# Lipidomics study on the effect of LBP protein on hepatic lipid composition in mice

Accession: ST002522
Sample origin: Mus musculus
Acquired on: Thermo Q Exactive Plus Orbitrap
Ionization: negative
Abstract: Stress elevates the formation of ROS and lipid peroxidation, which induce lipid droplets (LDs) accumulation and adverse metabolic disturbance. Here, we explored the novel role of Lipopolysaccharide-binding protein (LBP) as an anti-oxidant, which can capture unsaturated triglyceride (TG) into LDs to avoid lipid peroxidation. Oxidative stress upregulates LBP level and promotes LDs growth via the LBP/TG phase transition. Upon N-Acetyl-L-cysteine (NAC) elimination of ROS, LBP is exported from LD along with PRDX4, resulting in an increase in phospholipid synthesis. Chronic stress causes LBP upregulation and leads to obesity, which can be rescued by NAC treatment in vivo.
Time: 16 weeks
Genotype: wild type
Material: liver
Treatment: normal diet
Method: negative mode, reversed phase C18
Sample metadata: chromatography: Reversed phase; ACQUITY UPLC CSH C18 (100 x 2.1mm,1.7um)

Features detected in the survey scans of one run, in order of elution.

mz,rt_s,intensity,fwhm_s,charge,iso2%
579.2382,1096,4.0e4,53,-,-
221.8405,1098,2.0e5,158,-,-
522.1919,1098,1.3e5,174,-,-
259.8143,1098,9.6e4,92,-,-
366.9029,1098,5.4e4,101,-,-
590.1796,1098,5.0e4,94,-,-
299.2205,1098,4.7e4,48,-,-
303.1426,1098,4.1e4,60,-,-
283.7762,1098,3.7e4,16,-,-
404.8937,1099,3.9e4,87,-,-
253.1791,1099,3.8e4,11,-,-
385.9503,1100,5.6e4,142,-,-
1101.8704,1100,5.0e4,34,-,-
417.2101,1100,3.8e4,11,-,-
267.1947,1102,7.5e4,226,-,-
215.0645,1102,5.8e4,209,-,-
257.1011,1102,5.0e4,25,-,-
344.7107,1103,1.1e5,119,-,-
223.8374,1103,4.4e4,107,-,-
254.7728,1105,1.7e5,161,-,-
278.8273,1105,4.8e4,143,-,-
323.1843,1105,3.6e4,19,-,-
271.1169,1106,5.9e4,131,-,-
339.1975,1106,5.2e4,108,-,-
217.9964,1106,5.1e4,68,-,-
281.1738,1106,5.1e4,184,-,-
408.8876,1106,4.2e4,12,-,-
292.0426,1106,3.7e4,18,-,-
214.0129,1106,3.6e4,26,-,-
332.0155,1107,5.0e4,109,-,-
556.8113,1107,4.0e4,10,-,-
341.1944,1107,3.6e4,21,-,-
675.9758,1109,5.3e4,87,-,-
301.5416,1109,5.0e4,68,-,-
249.1476,1109,3.6e4,106,-,-
517.1084,1110,5.3e4,90,-,-
215.0669,1110,5.3e4,26,-,-
331.1740,1110,4.3e4,38,-,-
269.1376,1110,3.8e4,60,-,-
214.1431,1111,5.4e4,100,-,-
594.1636,1111,5.1e4,45,-,-
418.0687,1111,3.8e4,19,-,-
214.9524,1113,6.5e4,31,-,-
313.1999,1113,5.3e4,224,-,-
410.8095,1113,5.3e4,16,-,-
215.0272,1113,4.2e4,25,-,-
288.8993,1113,3.8e4,36,-,-
267.1418,1114,1.3e5,172,-,-
202.9378,1114,9.0e4,209,-,-
349.7523,1114,6.1e4,62,-,-
324.1075,1114,4.6e4,104,-,-
342.0050,1114,4.4e4,158,-,-
265.1541,1114,4.4e4,14,-,-
344.8827,1115,1.3e5,117,-,-
217.1060,1115,5.6e4,113,-,-
346.7079,1115,4.5e4,104,-,-
585.0440,1115,4.4e4,72,-,-
1090.2998,1115,4.1e4,47,-,-
579.2379,1117,4.0e4,23,-,-
439.7813,1117,3.9e4,18,-,-
219.8605,1117,3.8e4,34,-,-
317.1583,1117,3.8e4,104,-,-
266.9664,1118,7.7e4,143,-,-
347.7553,1118,7.3e4,62,-,-
205.9864,1118,6.0e4,134,-,-
513.1656,1118,5.6e4,111,-,-
434.8901,1118,4.3e4,120,-,-
284.1929,1118,4.2e4,139,-,-
256.9375,1118,3.9e4,8,-,-
236.9274,1119,5.9e4,67,-,-
273.9165,1119,3.8e4,112,-,-
201.8002,1121,6.1e4,25,-,-
299.8729,1121,5.5e4,37,-,-
278.9116,1121,5.2e4,38,-,-
596.1609,1121,5.0e4,40,-,-
296.2291,1121,4.1e4,42,-,-
206.9406,1122,6.4e4,130,-,-
203.9391,1122,6.1e4,90,-,-
203.0906,1122,4.1e4,74,-,-
223.8986,1122,3.6e4,29,-,-
381.9560,1124,4.3e4,23,-,-
390.9040,1125,6.2e4,147,-,-
242.8203,1125,5.7e4,109,-,-
349.9424,1125,3.7e4,19,-,-
699.4738,1126,1.1e5,153,-,-
307.8958,1126,1.0e5,134,-,-
214.9923,1126,6.8e4,52,-,-
334.1364,1126,6.4e4,161,-,-
217.9964,1126,4.6e4,33,-,-
331.1739,1126,4.1e4,31,-,-
323.8508,1128,6.6e4,77,-,-
490.1093,1128,6.1e4,23,-,-
523.1944,1128,4.9e4,150,-,-
256.2344,1128,3.7e4,41,-,-
264.0283,1129,2.2e5,176,-,-
346.8795,1129,1.4e5,93,-,-
250.9798,1129,1.3e5,157,-,-
291.7386,1129,9.6e4,60,-,-
497.1022,1129,6.5e4,72,-,-
536.2437,1129,5.7e4,100,-,-
